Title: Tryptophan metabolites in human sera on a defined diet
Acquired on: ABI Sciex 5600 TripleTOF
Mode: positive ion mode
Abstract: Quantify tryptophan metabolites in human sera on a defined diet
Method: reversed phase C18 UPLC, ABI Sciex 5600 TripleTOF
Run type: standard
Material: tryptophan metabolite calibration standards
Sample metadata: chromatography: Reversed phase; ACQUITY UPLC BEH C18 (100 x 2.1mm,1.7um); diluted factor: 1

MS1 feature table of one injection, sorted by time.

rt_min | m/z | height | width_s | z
5.91 | 135.093 | 1.1e2 | 46 | -
5.91 | 155.123 | 1.1e2 | 34 | -
5.91 | 133.041 | 9.9e1 | 16 | -
5.91 | 180.084 | 9.8e1 | 25 | -
5.91 | 239.264 | 9.4e1 | 37 | -
5.91 | 169.104 | 8.9e1 | 32 | -
5.91 | 101.069 | 8.6e1 | 62 | -
5.91 | 147.059 | 8.6e1 | 18 | -
5.91 | 178.141 | 8.4e1 | 53 | -
5.91 | 160.114 | 8.3e1 | 16 | -
5.91 | 179.126 | 8.0e1 | 23 | -
5.91 | 219.923 | 6.8e1 | 37 | -
5.91 | 79.060 | 6.7e1 | 11 | -
5.91 | 237.966 | 5.8e1 | 23 | -
5.94 | 358.246 | 1.3e2 | 60 | -
5.94 | 53.847 | 1.3e2 | 37 | -
5.94 | 171.097 | 1.1e2 | 14 | -
5.94 | 165.109 | 9.1e1 | 32 | -
5.94 | 157.100 | 8.8e1 | 74 | -
5.94 | 196.933 | 7.9e1 | 30 | -
5.94 | 202.129 | 7.2e1 | 32 | -
5.94 | 135.131 | 5.2e1 | 39 | -
5.94 | 217.027 | 5.1e1 | 16 | -
5.94 | 116.081 | 4.9e1 | 21 | -
5.98 | 218.951 | 2.2e2 | 9 | -
5.98 | 371.363 | 2.2e2 | 16 | -
5.98 | 246.891 | 2.1e2 | 14 | -
5.98 | 220.137 | 2.1e2 | 41 | -
5.98 | 413.318 | 1.9e2 | 7 | -
5.98 | 184.905 | 1.8e2 | 12 | -
5.98 | 207.122 | 1.7e2 | 16 | -
5.98 | 371.148 | 1.7e2 | 12 | -
5.98 | 245.883 | 1.7e2 | 12 | -
5.98 | 177.181 | 1.6e2 | 16 | -
5.98 | 111.091 | 1.6e2 | 11 | -
5.98 | 270.311 | 1.5e2 | 23 | -
5.98 | 125.976 | 1.5e2 | 14 | -
5.98 | 143.049 | 1.4e2 | 16 | -
5.98 | 193.104 | 1.4e2 | 18 | -
5.98 | 167.125 | 1.4e2 | 51 | -
5.98 | 259.923 | 1.3e2 | 11 | -
5.98 | 327.119 | 1.3e2 | 11 | -
5.98 | 147.127 | 1.2e2 | 18 | -
5.98 | 160.978 | 1.2e2 | 51 | -
5.98 | 116.984 | 1.2e2 | 57 | -
5.98 | 138.070 | 1.0e2 | 18 | -
5.98 | 195.968 | 1.0e2 | 41 | -
5.98 | 170.134 | 9.3e1 | 16 | -
5.98 | 215.998 | 9.1e1 | 16 | -
5.98 | 305.194 | 8.5e1 | 25 | -
5.98 | 247.921 | 8.4e1 | 18 | -
5.98 | 154.106 | 8.3e1 | 21 | -
5.98 | 72.086 | 6.8e1 | 51 | -
6.02 | 313.181 | 2.2e2 | 25 | -
6.02 | 275.922 | 2.0e2 | 28 | -
6.02 | 138.993 | 1.6e2 | 18 | -
6.02 | 253.208 | 1.3e2 | 18 | -
6.02 | 181.952 | 1.2e2 | 37 | -
6.02 | 218.890 | 9.7e1 | 28 | -
6.02 | 225.937 | 7.0e1 | 34 | -
6.02 | 235.162 | 6.5e1 | 16 | -
6.02 | 143.122 | 6.5e1 | 23 | -
6.02 | 131.943 | 5.6e1 | 23 | -
6.02 | 189.885 | 5.6e1 | 28 | -
6.02 | 286.956 | 5.5e1 | 16 | -
6.02 | 96.669 | 4.8e1 | 28 | -
6.02 | 97.073 | 4.7e1 | 34 | -
6.02 | 81.058 | 4.2e1 | 18 | -
6.06 | 144.976 | 7.0e1 | 23 | -
6.10 | 275.193 | 1.2e2 | 14 | -
6.10 | 141.083 | 7.2e1 | 18 | -
6.13 | 194.138 | 2.1e2 | 25 | -
6.13 | 132.979 | 2.0e2 | 14 | -
6.13 | 193.143 | 2.0e2 | 25 | -
6.13 | 126.067 | 1.7e2 | 51 | -
6.13 | 123.091 | 1.7e2 | 11 | -
6.13 | 181.106 | 1.6e2 | 9 | -
6.13 | 132.016 | 1.5e2 | 9 | -
6.13 | 173.979 | 1.3e2 | 14 | -
6.13 | 128.083 | 1.3e2 | 64 | -
6.13 | 156.117 | 1.2e2 | 32 | -
6.13 | 104.965 | 1.0e2 | 28 | -
6.13 | 198.134 | 9.5e1 | 23 | -
6.13 | 251.155 | 8.9e1 | 23 | -
6.13 | 144.998 | 8.1e1 | 18 | -
6.13 | 85.035 | 7.6e1 | 18 | -
6.13 | 147.965 | 5.5e1 | 18 | -
6.13 | 111.127 | 5.1e1 | 18 | -
6.13 | 186.003 | 4.6e1 | 21 | -
6.17 | 145.969 | 2.0e2 | 55 | -
6.17 | 118.949 | 1.6e2 | 37 | -
6.17 | 85.001 | 1.1e2 | 53 | -
6.17 | 131.128 | 9.6e1 | 16 | -
6.17 | 88.082 | 5.6e1 | 21 | -
6.21 | 162.070 | 2.3e2 | 11 | -
6.21 | 69.049 | 2.2e2 | 9 | -
6.21 | 158.018 | 2.1e2 | 28 | -
6.21 | 110.017 | 2.0e2 | 11 | -
6.21 | 229.242 | 2.0e2 | 16 | -
6.21 | 203.077 | 2.0e2 | 11 | -
